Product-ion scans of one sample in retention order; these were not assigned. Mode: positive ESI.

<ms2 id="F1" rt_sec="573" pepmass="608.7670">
<mass>87.0505 99.0855 115.0802 117.0969 133.0914 157.1274 175.1379 177.1181 233.1776 313.2005 331.2114 333.1918 371.2445 381.2398 389.2547 391.2332 410.2594 439.2827 447.2948 448.2968 449.2748 468.3039 497.3222 505.3361 507.3159 563.3788 564.3832 565.3613</mass>
<I>26 29 26 86 27 31 69 28 32 23 26 21 21 19 67 36 22 24 100 22 29 21 18 61 36 49 21 34</I>
</ms2>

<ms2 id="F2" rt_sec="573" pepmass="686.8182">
<mass>87.0501 89.0657 99.0861 115.0806 117.0963 133.0914 157.1270 175.1378 177.1170 233.1784 389.2531 391.2332 405.2473 419.2656 447.2918 463.2912 477.3045 505.3343 535.3433 563.3766 593.3876 637.4148 667.4221 679.4603 681.4373 683.4474 683.7906 684.4465</mass>
<I>24 32 36 38 100 48 41 73 34 39 34 24 22 24 35 19 24 31 22 24 23 19 20 25 25 35 25 20</I>
</ms2>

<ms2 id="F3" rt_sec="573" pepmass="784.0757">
<mass>99.0861 115.0809 117.0965 157.1100 157.1268 175.1377 186.1295 215.1497 233.1783 291.2213 313.2031 331.2142 389.2530 447.2951 505.3377 506.3392 563.3789 564.3843 621.4208 622.4220 679.4625 680.4614 737.5038 780.8499 781.1839 781.5178 781.8518 782.1871</mass>
<I>19 22 79 25 28 65 33 16 36 14 17 22 47 65 64 17 56 20 50 19 46 18 38 98 100 74 43 21</I>
</ms2>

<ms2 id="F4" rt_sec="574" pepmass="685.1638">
<mass>87.0504 89.0651 99.0864 115.0810 117.0970 133.0920 144.0827 157.1282 175.1384 177.1171 233.1799 349.1892 389.2522 393.2130 407.2312 433.2802 447.2927 477.3060 491.3199 505.3341 563.3750 593.3837 621.4177 651.4269 679.4631 682.7794 683.1137 683.4449</mass>
<I>24 31 40 44 100 44 20 41 92 30 43 20 44 27 21 21 42 22 24 35 37 20 31 23 30 43 49 64</I>
</ms2>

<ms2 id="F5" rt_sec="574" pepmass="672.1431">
<mass>87.0507 89.0657 99.0862 115.0815 117.0960 133.0911 157.1285 175.1379 177.1178 233.1789 389.2526 391.2339 419.2616 435.2596 447.2930 449.2715 463.2899 477.3040 521.3299 535.3474 579.3706 593.3898 623.3993 651.4315 667.4239 668.7745 669.1102 669.4430</mass>
<I>30 29 46 37 100 62 47 67 39 35 27 25 27 26 27 31 29 30 26 28 32 30 28 30 26 34 45 39</I>
</ms2>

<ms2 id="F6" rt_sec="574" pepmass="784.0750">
<mass>87.0507 99.0863 115.0806 117.0963 157.1099 157.1272 175.1374 186.1296 233.1792 313.2022 331.2137 389.2539 447.2953 448.3000 505.3371 506.3392 563.3779 564.3807 621.4205 622.4233 679.4626 680.4662 737.5014 738.5049 780.8507 781.1837 781.5191 781.8553</mass>
<I>21 31 27 100 28 43 83 41 55 22 26 77 100 25 83 28 80 26 79 29 69 21 53 22 87 98 78 31</I>
</ms2>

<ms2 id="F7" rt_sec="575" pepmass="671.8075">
<mass>87.0499 89.0654 99.0864 115.0809 117.0963 133.0914 157.1270 175.1380 177.1176 233.1778 361.2247 389.2525 405.2475 419.2642 447.2929 477.3090 505.3349 535.3423 563.3752 593.3852 609.3829 621.4165 651.4281 665.4441 668.4291 668.7761 669.1096 669.4374</mass>
<I>31 34 46 44 100 64 36 65 39 43 24 44 23 38 43 27 41 25 28 28 24 29 23 26 23 47 31 31</I>
</ms2>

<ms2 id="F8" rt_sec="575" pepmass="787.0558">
<mass>99.0867 115.0798 117.0963 157.1085 157.1271 175.1377 186.1287 215.1499 233.1795 313.2018 331.2134 389.2545 390.2582 447.2954 448.2980 505.3371 506.3418 563.3780 564.3829 621.4202 622.4235 679.4620 680.4661 737.5026 738.5070 783.8740 785.5338 787.0442</mass>
<I>2 2 8 4 3 7 6 2 4 3 3 8 2 11 3 10 3 9 3 8 3 8 4 6 2 3 5 100</I>
</ms2>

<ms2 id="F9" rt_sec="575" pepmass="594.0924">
<mass>99.0861 115.0798 117.0962 133.0918 157.1076 157.1276 175.1377 186.1292 233.1785 313.2032 347.2076 371.2435 389.2538 405.2505 446.2889 447.2943 448.2977 463.2906 475.3076 504.3290 505.3364 506.3406 521.3320 563.3764 579.3710 591.3892 591.6404 591.8925</mass>
<I>22 23 65 30 21 20 52 22 25 23 28 21 86 40 24 100 24 40 23 26 75 21 36 60 41 24 25 32</I>
</ms2>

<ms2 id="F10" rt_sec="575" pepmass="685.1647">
<mass>87.0510 99.0860 115.0809 117.0966 133.0909 157.1273 175.1381 177.1180 233.1788 313.2016 331.2109 389.2526 393.2129 411.2494 440.2692 447.2950 451.2554 469.2924 498.3110 505.3350 563.3768 567.3389 621.4188 625.3807 679.4617 682.7820 683.1158 683.4489</mass>
<I>15 21 20 59 28 22 54 17 25 14 14 37 32 15 15 40 23 19 13 44 33 17 39 21 28 86 100 75</I>
</ms2>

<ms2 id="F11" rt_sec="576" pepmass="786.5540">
<mass>99.0863 115.0809 117.0966 157.1096 157.1265 175.1377 186.1288 215.1503 233.1791 313.2025 331.2136 371.2440 389.2542 447.2957 448.2990 505.3378 506.3413 563.3785 564.3785 621.4199 622.4234 679.4601 680.4649 737.5028 738.5084 783.8748 784.2078 786.5428</mass>
<I>3 2 7 4 4 6 4 2 4 3 3 2 9 11 3 11 2 9 3 9 3 7 3 6 2 2 2 100</I>
</ms2>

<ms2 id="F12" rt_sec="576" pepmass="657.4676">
<mass>87.0493 99.0861 115.0812 117.0963 133.0912 157.1279 175.1382 177.1175 233.1793 389.2539 405.2479 419.2636 433.2766 447.2951 449.2726 463.2880 505.3368 535.3468 549.3608 563.3794 565.3597 579.3771 593.3843 621.4192 637.4178 651.4294 654.1027 654.4375</mass>
<I>41 42 55 96 57 51 100 32 52 43 37 36 30 46 28 37 38 31 29 35 31 28 31 42 30 31 35 51</I>
</ms2>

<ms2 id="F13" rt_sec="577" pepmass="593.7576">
<mass>87.0503 99.0850 115.0807 117.0973 133.0910 175.1380 233.1786 313.2039 331.2124 347.2081 371.2434 380.2487 388.2478 389.2552 405.2505 417.2690 438.2910 446.2882 447.2939 448.2997 463.2901 475.3083 505.3359 506.3438 521.3325 563.3775 579.3695 591.4000</mass>
<I>29 29 29 82 29 55 27 36 46 25 36 27 27 98 49 28 25 43 100 22 46 25 84 22 42 75 37 24</I>
</ms2>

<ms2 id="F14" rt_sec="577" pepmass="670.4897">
<mass>87.0503 89.0654 99.0857 115.0813 117.0966 133.0915 157.1277 175.1381 177.1170 233.1781 313.2030 331.2102 349.1863 389.2484 407.2285 418.2569 447.2934 448.2991 465.2690 505.3350 523.3100 563.3741 581.3563 621.4178 639.3931 668.1055 668.4393 668.7767</mass>
<I>26 23 32 34 79 43 36 79 26 32 21 24 36 58 27 23 81 20 23 64 22 50 20 51 32 98 100 64</I>
</ms2>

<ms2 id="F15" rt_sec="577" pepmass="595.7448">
<mass>99.0865 115.0825 117.0966 133.0907 175.1370 233.1789 313.2028 331.2126 347.2090 371.2438 388.2473 389.2553 390.2622 405.2479 409.2674 417.2670 445.2803 446.2891 447.2944 448.2979 463.2886 475.3091 504.3279 505.3385 506.3450 521.3307 563.3782 579.3721</mass>
<I>22 22 71 27 50 33 32 27 32 33 33 100 23 46 22 30 24 45 98 26 31 33 26 78 28 28 64 39</I>
</ms2>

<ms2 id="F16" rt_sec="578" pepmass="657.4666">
<mass>87.0505 89.0663 99.0864 115.0811 117.0967 133.0913 157.1274 175.1375 177.1178 233.1794 331.2138 363.2024 375.2368 389.2523 396.2481 433.2760 447.2951 477.3065 505.3358 535.3489 549.3625 563.3762 595.3671 607.4038 621.4175 653.4122 654.0995 654.4348</mass>
<I>29 28 36 36 100 45 43 63 27 32 20 23 21 48 21 24 60 19 50 20 22 45 22 24 44 36 32 26</I>
</ms2>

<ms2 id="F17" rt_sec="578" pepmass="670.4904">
<mass>87.0503 89.0656 99.0864 115.0813 117.0966 133.0911 157.1265 175.1380 177.1174 233.1779 313.2024 331.2101 349.1873 389.2531 407.2284 418.2568 447.2931 465.2710 476.2966 505.3327 523.3126 563.3737 581.3522 621.4199 639.3942 668.1049 668.4406 668.7739</mass>
<I>18 16 13 23 59 24 22 47 15 21 21 18 24 43 20 14 61 13 20 55 14 40 19 31 24 87 100 62</I>
</ms2>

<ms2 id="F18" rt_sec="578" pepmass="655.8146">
<mass>89.0658 99.0862 115.0805 117.0966 133.0908 157.1273 175.1382 177.1171 233.1794 313.2022 363.2029 389.2545 421.2417 425.2642 447.2938 448.2987 479.2827 483.3076 491.3188 505.3360 537.3254 563.3781 595.3654 621.4191 652.4388 653.4197 653.7612 654.0958</mass>
<I>20 29 28 100 38 31 70 24 34 22 29 57 26 21 58 21 24 20 20 57 18 49 30 38 19 70 42 43</I>
</ms2>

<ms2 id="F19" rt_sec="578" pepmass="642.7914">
<mass>87.0509 89.0660 99.0865 115.0811 117.0965 133.0919 157.1277 175.1377 177.1167 233.1780 389.2524 405.2482 419.2650 433.2791 447.2925 477.3073 491.3257 505.3379 535.3460 563.3781 593.3873 607.4062 609.3824 621.4223 637.4168 639.4191 639.6702 639.7600</mass>
<I>43 30 36 38 100 43 51 79 25 40 42 29 28 27 60 33 28 46 27 30 27 29 26 31 28 86 30 36</I>
</ms2>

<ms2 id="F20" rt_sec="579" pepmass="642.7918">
<mass>87.0499 89.0660 99.0863 115.0809 117.0964 133.0907 157.1266 175.1373 177.1175 233.1796 313.2007 375.2376 389.2530 433.2781 435.2591 447.2954 477.3043 490.3143 491.3215 493.2995 505.3360 507.3163 549.3630 563.3797 609.3823 621.4188 639.4188 639.7592</mass>
<I>24 27 40 36 100 39 37 67 24 39 24 25 58 24 28 66 27 24 26 28 53 23 29 36 30 44 47 26</I>
</ms2>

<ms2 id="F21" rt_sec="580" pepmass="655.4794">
<mass>89.0661 99.0856 115.0813 117.0967 133.0912 157.1269 175.1378 233.1801 305.1618 313.2013 331.2149 363.2025 367.2230 389.2531 421.2438 425.2656 447.2952 454.2867 483.3078 505.3354 512.3269 563.3780 595.3676 621.4193 652.1907 652.4441 653.4248 653.7627</mass>
<I>20 24 31 77 41 31 64 31 22 21 19 27 19 62 26 27 74 30 25 61 20 50 33 49 23 20 100 79</I>
</ms2>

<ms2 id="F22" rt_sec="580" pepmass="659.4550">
<mass>99.0861 117.0965 133.0912 157.1278 175.1370 186.1288 233.1796 305.1603 313.2017 331.2122 363.2007 371.2451 380.2497 389.2539 396.2421 409.2697 421.2415 425.2651 447.2944 454.2867 483.3052 505.3383 512.3253 563.3769 595.3676 621.4191 622.4247 653.4117</mass>
<I>24 100 34 37 51 27 29 27 40 25 34 31 26 68 29 32 24 38 92 40 39 85 35 67 33 54 25 47</I>
</ms2>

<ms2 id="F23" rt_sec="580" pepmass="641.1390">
<mass>87.0497 99.0864 115.0810 117.0966 133.0910 151.0899 157.1270 175.1379 233.1770 377.2173 389.2539 432.2728 433.2769 435.2577 447.2947 461.2922 490.3129 491.3207 493.2990 505.3364 551.3406 563.3782 609.3854 621.4178 638.7556 638.9177 639.1677 639.4230</mass>
<I>30 35 36 100 50 28 40 84 39 45 65 37 30 38 83 34 37 30 30 78 30 64 38 58 27 40 35 53</I>
</ms2>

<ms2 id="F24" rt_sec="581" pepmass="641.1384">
<mass>99.0863 115.0808 117.0968 133.0911 157.1269 175.1378 233.1782 313.2025 371.2444 377.2155 389.2548 403.2530 432.2743 435.2577 447.2964 461.2946 490.3143 491.3189 493.3004 505.3362 551.3414 563.3790 609.3859 621.4187 638.7545 639.0880 639.1695 639.4238</mass>
<I>30 27 100 37 34 64 36 28 27 30 72 28 30 30 89 34 27 27 29 71 27 56 41 54 31 33 27 45</I>
</ms2>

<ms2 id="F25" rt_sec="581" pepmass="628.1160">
<mass>87.0497 89.0656 99.0854 115.0803 117.0959 133.0922 157.1270 175.1380 233.1782 313.2010 331.2137 375.2404 389.2554 391.2338 419.2628 447.2944 449.2711 477.3042 491.3212 505.3372 507.3182 563.3818 565.3585 607.4060 621.4185 623.3973 624.7532 625.0881</mass>
<I>28 28 44 29 100 34 43 100 45 31 33 31 61 28 32 86 36 36 30 60 30 53 31 32 46 43 29 38</I>
</ms2>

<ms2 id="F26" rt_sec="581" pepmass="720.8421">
<mass>87.0502 89.0659 99.0863 115.0807 117.0966 133.0910 157.1270 175.1381 177.1171 233.1788 389.2502 391.2331 419.2658 447.2904 477.3040 505.3253 535.3487 563.3752 579.3680 593.3875 637.4151 651.4388 695.4558 709.4683 717.1347 717.4715 717.8093 718.1442</mass>
<I>40 32 46 45 100 65 40 76 34 45 19 19 22 22 24 26 27 20 19 22 21 19 23 21 30 37 30 23</I>
</ms2>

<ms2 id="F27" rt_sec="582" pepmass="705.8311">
<mass>87.0506 89.0663 99.0869 115.0815 117.0966 133.0913 157.1269 175.1380 177.1182 233.1786 391.2322 405.2495 419.2636 435.2588 449.2751 463.2884 468.2979 477.3044 521.3274 593.3857 623.4020 651.4285 667.4273 681.4373 695.4557 702.7998 703.1332 703.4678</mass>
<I>28 29 45 34 100 54 49 74 36 36 26 27 27 23 27 24 21 25 23 22 24 22 21 23 26 44 49 33</I>
</ms2>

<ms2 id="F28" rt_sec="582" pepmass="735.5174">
<mass>87.0499 89.0666 99.0866 115.0808 117.0966 133.0912 157.1280 175.1380 177.1167 233.1788 371.2409 389.2530 447.2922 491.3146 505.3392 539.3036 549.3561 563.3781 597.3502 607.3971 621.4167 665.4460 679.4604 713.4297 731.8131 732.1472 732.4822 732.8136</mass>
<I>25 25 30 22 86 62 48 72 24 51 21 40 37 26 45 21 22 36 20 20 43 21 33 28 81 100 74 27</I>
</ms2>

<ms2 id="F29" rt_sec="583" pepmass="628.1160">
<mass>87.0503 89.0658 99.0866 115.0813 117.0966 133.0912 157.1267 175.1381 177.1176 233.1786 313.2018 331.2142 389.2534 391.2322 410.2593 433.2793 439.2816 447.2961 448.2995 449.2744 468.3024 505.3370 507.3160 563.3781 564.3839 565.3604 621.4191 623.4016</mass>
<I>25 24 39 33 100 29 40 65 23 27 29 27 73 37 29 27 24 93 25 43 27 72 35 65 25 37 53 52</I>
</ms2>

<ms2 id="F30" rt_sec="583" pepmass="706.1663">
<mass>87.0505 89.0658 99.0867 115.0807 117.0965 133.0911 157.1272 175.1379 177.1174 233.1789 377.2181 391.2317 419.2644 421.2453 424.2755 461.2890 463.2890 477.3043 535.3455 563.3782 579.3716 593.3883 637.4134 651.4278 653.4120 667.4260 702.8007 703.1354</mass>
<I>25 28 34 36 100 52 52 77 34 31 22 24 25 20 19 19 24 25 20 21 20 22 20 21 24 20 34 32</I>
</ms2>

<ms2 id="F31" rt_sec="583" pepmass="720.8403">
<mass>87.0501 99.0860 115.0805 117.0970 133.0912 144.0824 157.1282 175.1381 177.1180 233.1799 389.2528 393.2130 433.2707 447.2972 491.3139 505.3373 549.3514 553.3193 563.3788 607.3954 621.4178 665.4453 669.4075 679.4633 717.1403 717.4728 717.8091 718.1403</mass>
<I>33 45 34 100 52 22 47 70 24 45 24 25 29 36 30 41 24 22 41 24 37 27 23 31 52 67 46 23</I>
</ms2>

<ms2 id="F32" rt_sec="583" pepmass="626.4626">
<mass>87.0503 99.0859 115.0814 117.0964 133.0909 157.1275 175.1383 233.1797 313.2028 331.2134 381.2407 389.2540 391.2336 410.2611 439.2820 447.2953 449.2765 468.3026 497.3210 505.3378 507.3201 563.3776 565.3614 621.4208 623.4001 624.0803 624.4103 624.7487</mass>
<I>35 32 28 100 37 38 66 40 31 33 30 78 40 30 35 84 45 35 29 73 29 72 35 59 46 37 60 34</I>
</ms2>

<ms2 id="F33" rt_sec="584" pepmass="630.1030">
<mass>117.0966 157.1273 175.1377 177.1174 233.1792 333.1925 371.2447 380.2477 381.2389 389.2557 391.2330 409.2701 410.2623 439.2813 447.2962 448.2979 449.2755 468.3016 497.3249 505.3373 506.3386 507.3157 526.3447 563.3768 565.3607 621.4202 623.3992 628.1597</mass>
<I>65 34 48 27 28 29 30 26 30 72 33 26 41 36 100 28 35 37 32 69 29 26 26 51 34 52 43 29</I>
</ms2>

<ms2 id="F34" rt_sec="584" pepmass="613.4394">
<mass>87.0502 99.0865 108.0917 115.0808 117.0969 133.0912 157.1271 175.1368 233.1797 331.2127 347.2087 388.2463 389.2531 405.2495 417.2651 433.2798 446.2874 447.2961 463.2909 475.3097 491.3201 504.3297 505.3386 521.3307 535.3489 563.3788 579.3741 607.4022</mass>
<I>31 35 25 37 83 29 40 70 37 26 29 24 79 49 27 39 39 100 41 24 25 30 67 31 24 64 39 25</I>
</ms2>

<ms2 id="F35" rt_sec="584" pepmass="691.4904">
<mass>87.0504 89.0662 99.0864 115.0816 117.0965 133.0913 157.1286 175.1385 233.1790 391.2339 405.2509 419.2646 447.2943 449.2726 463.2915 477.3068 505.3322 535.3486 593.3865 609.3848 623.3998 637.4175 651.4355 667.4261 681.4411 688.1271 688.4607 688.7910</mass>
<I>37 44 56 46 100 58 58 92 58 30 31 30 30 30 30 40 30 26 33 31 34 37 39 27 31 47 68 30</I>
</ms2>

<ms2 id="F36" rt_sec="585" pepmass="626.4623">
<mass>99.0861 115.0807 117.0965 157.1278 175.1376 233.1792 313.2036 331.2125 333.1935 371.2455 381.2394 389.2555 391.2339 410.2595 439.2849 447.2957 448.2977 449.2747 468.3055 505.3380 507.3156 563.3799 565.3591 621.4208 623.4021 624.0786 624.4121 624.7478</mass>
<I>23 25 85 28 52 29 22 23 21 23 21 66 35 26 28 89 23 33 25 61 27 58 26 54 43 76 100 40</I>
</ms2>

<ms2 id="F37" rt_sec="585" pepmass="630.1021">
<mass>99.0864 115.0811 117.0966 157.1270 175.1386 233.1786 313.2026 331.2131 333.1915 380.2484 381.2396 389.2551 391.2337 409.2699 410.2615 439.2816 447.2954 448.3009 449.2746 468.3031 497.3231 505.3362 507.3185 526.3448 563.3785 565.3586 621.4219 623.3989</mass>
<I>28 28 69 36 47 35 36 39 27 33 36 91 49 40 34 50 100 34 48 45 34 84 35 30 67 43 61 53</I>
</ms2>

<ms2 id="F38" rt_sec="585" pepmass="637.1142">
<mass>87.0496 89.0663 99.0871 103.0452 115.0803 117.0967 133.0907 157.1099 157.1275 175.1367 186.1290 233.1789 331.2138 371.2460 389.2539 419.2280 447.2961 448.2992 477.2691 505.3371 535.3086 540.3421 563.3791 614.7484 615.0829 615.4141 615.7533 621.4219</mass>
<I>33 23 23 25 30 100 29 28 37 67 26 43 28 26 69 30 81 23 30 75 24 22 57 66 65 22 22 57</I>
</ms2>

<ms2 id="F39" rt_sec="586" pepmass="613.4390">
<mass>81.0378 99.0863 115.0803 117.0972 133.0919 157.1269 175.1383 233.1789 313.2026 331.2129 347.2075 371.2445 388.2482 389.2535 405.2496 417.2680 446.2904 447.2942 448.2996 463.2892 475.3090 503.3232 504.3292 505.3363 506.3419 521.3303 563.3801 579.3715</mass>
<I>23 29 20 79 26 30 48 33 28 28 31 23 26 66 48 35 36 100 27 44 25 21 24 89 19 37 67 39</I>
</ms2>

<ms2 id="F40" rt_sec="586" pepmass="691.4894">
<mass>87.0505 89.0655 99.0860 115.0808 117.0966 133.0919 157.1270 175.1380 177.1176 233.1795 349.1871 389.2507 419.2649 433.2789 447.2950 477.3065 505.3343 535.3470 549.3640 563.3766 581.3541 593.3866 621.4153 651.4273 679.4628 687.7894 688.1264 688.4593</mass>
<I>37 28 38 30 100 55 38 83 30 38 24 38 25 28 53 21 42 21 26 44 20 26 35 20 32 21 35 46</I>
</ms2>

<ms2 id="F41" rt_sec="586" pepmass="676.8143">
<mass>89.0661 99.0867 115.0812 117.0972 133.0912 157.1267 175.1383 177.1176 233.1796 389.2551 391.2334 405.2516 419.2640 439.2797 447.2952 463.2916 477.3057 505.3364 507.3159 535.3469 579.3708 593.3912 623.3965 637.4144 651.4288 673.4504 673.7823 674.1204</mass>
<I>33 47 40 100 54 53 86 38 46 33 37 35 43 29 43 34 43 34 31 36 34 32 46 32 39 55 69 33</I>
</ms2>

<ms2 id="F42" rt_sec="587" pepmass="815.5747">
<mass>99.0866 115.0810 117.0964 157.1092 157.1263 175.1380 186.1288 215.1512 233.1796 244.1712 313.2019 331.2148 389.2549 447.2962 448.2991 505.3376 506.3409 563.3773 564.3801 621.4199 622.4228 679.4629 680.4661 737.5017 738.5082 795.5464 796.5480 815.5637</mass>
<I>3 2 7 4 4 6 6 3 4 2 3 3 8 10 2 10 2 9 3 8 3 8 3 7 3 5 2 100</I>
</ms2>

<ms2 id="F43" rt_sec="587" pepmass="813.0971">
<mass>99.0865 115.0812 117.0969 157.1097 157.1268 175.1378 186.1298 215.1504 233.1792 313.2024 331.2137 389.2550 447.2961 448.3003 505.3379 506.3406 563.3792 564.3795 621.4194 622.4258 679.4627 680.4655 737.5038 738.5106 756.1682 756.5046 795.5458 796.5502</mass>
<I>32 32 100 40 42 89 51 27 60 25 31 70 93 26 90 26 86 25 77 30 80 28 58 25 19 21 46 18</I>
</ms2>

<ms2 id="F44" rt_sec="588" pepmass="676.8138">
<mass>87.0499 89.0656 99.0866 115.0809 117.0968 133.0910 157.1280 175.1384 177.1171 233.1784 389.2532 405.2466 419.2642 447.2939 463.2914 491.3228 505.3365 521.3314 535.3454 549.3636 563.3771 593.3884 607.4026 621.4175 651.4292 653.4107 673.4506 673.7879</mass>
<I>30 26 51 28 100 47 34 80 34 41 35 25 35 45 24 25 41 24 27 26 31 24 24 45 29 23 26 40</I>
</ms2>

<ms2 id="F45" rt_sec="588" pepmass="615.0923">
<mass>115.0804 117.0963 133.0918 157.1283 175.1384 186.1277 233.1797 313.2010 331.2136 347.2081 371.2437 380.2498 388.2471 389.2544 405.2482 409.2694 417.2659 417.7693 438.2922 446.2895 447.2960 463.2890 475.3086 504.3275 505.3363 521.3314 563.3760 579.3720</mass>
<I>31 62 29 31 50 25 30 38 38 36 30 31 27 91 57 30 34 24 25 37 100 41 38 27 80 43 56 36</I>
</ms2>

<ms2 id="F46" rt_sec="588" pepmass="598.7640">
<mass>87.0506 99.0864 115.0809 117.0965 157.1275 175.1385 233.1801 313.2031 331.2132 361.2226 371.2445 389.2541 395.2539 409.2714 419.2639 424.2783 447.2964 448.2976 453.2964 477.3064 482.3184 505.3379 506.3423 511.3388 535.3464 563.3783 593.3887 595.3898</mass>
<I>21 22 24 77 27 51 28 28 35 37 23 73 32 24 54 27 100 21 25 40 33 66 21 20 35 54 40 20</I>
</ms2>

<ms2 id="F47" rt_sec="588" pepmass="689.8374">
<mass>87.0505 99.0867 115.0805 117.0966 133.0913 157.1275 175.1379 233.1790 349.1868 389.2508 407.2262 418.2578 447.2925 465.2693 476.2991 505.3326 523.3119 534.3414 563.3771 581.3527 607.4013 621.4186 639.3907 679.4606 680.4649 687.4529 687.7874 688.1223</mass>
<I>15 26 22 55 31 26 48 27 30 39 19 23 60 15 17 45 19 15 48 15 16 40 27 37 15 85 100 63</I>
</ms2>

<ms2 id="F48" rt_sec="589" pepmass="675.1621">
<mass>87.0502 89.0658 99.0865 115.0806 117.0964 133.0910 157.1279 175.1381 177.1172 233.1792 375.2358 389.2545 396.2416 421.2421 433.2809 447.2953 454.2878 483.3082 491.3184 505.3387 563.3779 595.3686 621.4207 653.4084 667.4277 672.7742 673.1131 673.4475</mass>
<I>25 26 39 35 100 43 46 84 27 36 21 51 22 27 25 61 29 20 20 51 43 30 37 38 22 59 57 59</I>
</ms2>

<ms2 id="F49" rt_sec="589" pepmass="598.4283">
<mass>99.0859 117.0962 157.1256 175.1376 233.1806 313.2025 331.2127 361.2224 366.2355 371.2424 389.2535 390.2561 395.2537 409.2724 419.2643 424.2758 438.2947 447.2956 448.2978 453.2958 467.3116 477.3050 491.3196 505.3378 535.3472 563.3760 593.3873 595.3961</mass>
<I>24 79 26 52 25 34 27 38 28 24 86 21 26 26 49 36 21 100 24 37 23 53 21 83 41 71 44 25</I>
</ms2>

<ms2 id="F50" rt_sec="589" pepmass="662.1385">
<mass>87.0497 89.0651 99.0854 115.0804 117.0966 133.0910 157.1279 175.1380 233.1799 361.2238 377.2184 389.2518 405.2489 419.2646 433.2797 447.2938 477.3029 491.3250 505.3359 521.3289 563.3777 579.3734 593.3878 609.3830 621.4169 637.4137 651.4327 659.1059</mass>
<I>25 24 26 34 100 36 36 67 35 27 24 36 25 28 21 47 21 22 33 23 33 25 23 26 31 25 26 35</I>
</ms2>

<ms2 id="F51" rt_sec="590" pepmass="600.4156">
<mass>117.0965 157.1271 175.1376 233.1794 313.2026 331.2120 361.2227 366.2315 371.2448 380.2500 389.2523 395.2554 409.2678 419.2638 424.2751 447.2953 448.2961 453.2953 467.3113 477.3056 482.3161 505.3351 506.3398 511.3367 535.3463 563.3784 564.3829 593.3860</mass>
<I>63 23 53 23 41 35 37 28 36 27 82 39 28 65 40 100 24 34 22 54 43 73 28 29 51 66 25 61</I>
</ms2>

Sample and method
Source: Mus musculus
Acquired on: impact
Study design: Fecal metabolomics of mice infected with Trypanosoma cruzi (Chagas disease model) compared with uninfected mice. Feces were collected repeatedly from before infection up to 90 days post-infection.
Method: LC-MS C18 positive ESI, maXis Impact
Time: day 24 post-infection
Extract: 50% methanol
Material: feces
Treatment: Trypanosoma cruzi infection (CL+Luc)
Infection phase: post
Health: Chagas disease (infected)
Latitude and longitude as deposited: 32.84 N, 117.26 W
